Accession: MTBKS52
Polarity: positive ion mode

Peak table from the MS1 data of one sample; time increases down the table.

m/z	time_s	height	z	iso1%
628.557	900	1.1e1	-	-
433.240	900	6.1e0	-	-
447.255	901	4.4e1	-	-
539.208	901	3.1e1	-	-
494.804	901	2.0e1	-	-
256.914	901	2.4e1	-	-
648.633	901	2.2e1	-	-
538.530	901	2.0e1	-	-
137.968	901	1.6e1	-	-
442.437	901	1.1e1	-	-
573.507	901	8.1e0	-	-
141.958	902	3.4e1	-	-
117.965	902	1.8e1	-	-
687.140	902	9.1e0	-	-
114.020	902	2.8e1	-	-
604.574	902	2.4e1	-	-
606.598	902	2.1e1	-	-
650.666	902	1.5e1	-	-
447.250	903	3.5e1	-	-
574.531	903	2.1e1	-	-
596.601	903	1.9e1	-	-
467.269	903	1.8e1	-	-
632.604	903	1.5e1	-	-
537.522	903	1.5e1	-	-
270.093	903	1.4e1	-	-
528.542	903	1.3e1	-	-
102.090	903	9.1e0	-	-
165.991	903	4.4e1	-	-
609.600	903	1.8e1	-	-
676.698	903	7.8e0	-	-
136.021	903	7.1e0	-	-
580.578	904	3.4e1	-	-
498.506	904	1.6e1	-	-
254.925	904	7.1e0	-	-
142.994	904	3.8e1	-	-
636.644	904	2.5e1	-	-
533.484	904	1.2e1	-	-
565.551	904	1.1e1	-	-
284.907	905	4.7e1	-	-
536.522	905	2.8e1	-	-
522.495	905	2.6e1	-	-
585.633	905	8.1e0	-	-
114.015	905	2.7e1	-	-
512.516	905	2.0e1	-	-
644.601	905	2.0e1	-	-
110.978	905	1.3e1	-	-
302.976	905	9.3e0	-	-
567.571	905	8.1e0	-	-
443.311	905	7.0e0	-	-
223.994	906	4.4e1	-	-
554.559	906	2.7e1	-	-
594.593	906	2.4e1	-	-
182.189	906	1.8e1	-	-
564.537	906	3.1e1	-	-
622.623	906	2.8e1	-	-
532.488	906	2.2e1	-	-
506.461	906	2.1e1	-	-
314.279	906	2.0e1	-	-
579.566	906	1.7e1	-	-
578.552	907	2.9e1	-	-
138.981	907	2.8e1	-	-
562.531	907	2.6e1	-	-
590.554	907	2.1e1	-	-
313.907	907	1.9e1	-	-
516.457	907	1.0e1	-	-
541.198	907	3.0e1	-	-
566.565	907	3.0e1	-	-
568.571	907	2.7e1	-	-
468.435	907	2.0e1	-	-
927.260	907	1.8e1	-	-
102.506	907	1.7e1	-	-
494.815	908	3.2e1	-	-
534.502	908	2.5e1	-	-
580.587	908	2.5e1	-	-
520.496	908	2.3e1	-	-
465.260	908	1.8e1	-	-
111.280	908	1.6e1	-	-
163.990	908	1.5e1	-	-
584.635	908	8.4e0	-	-
100.958	908	2.3e1	-	-
183.967	908	1.6e1	-	-
542.218	908	1.1e1	-	-
639.140	908	1.1e1	-	-
113.964	909	3.4e1	-	-
550.535	909	2.6e1	-	-
314.273	909	1.8e1	-	-
563.536	909	1.6e1	-	-
109.520	909	1.3e1	-	-
240.904	909	8.5e0	-	-
102.012	909	8.1e0	-	-
508.480	909	2.9e1	-	-
117.961	909	2.6e1	-	-
564.550	909	2.4e1	-	-
102.126	909	1.0e1	-	-
245.885	910	4.7e1	1	17
640.648	910	1.1e1	-	-
665.664	910	9.1e0	-	-
594.588	910	3.1e1	-	-
526.529	910	2.3e1	-	-
156.991	910	2.2e1	-	-
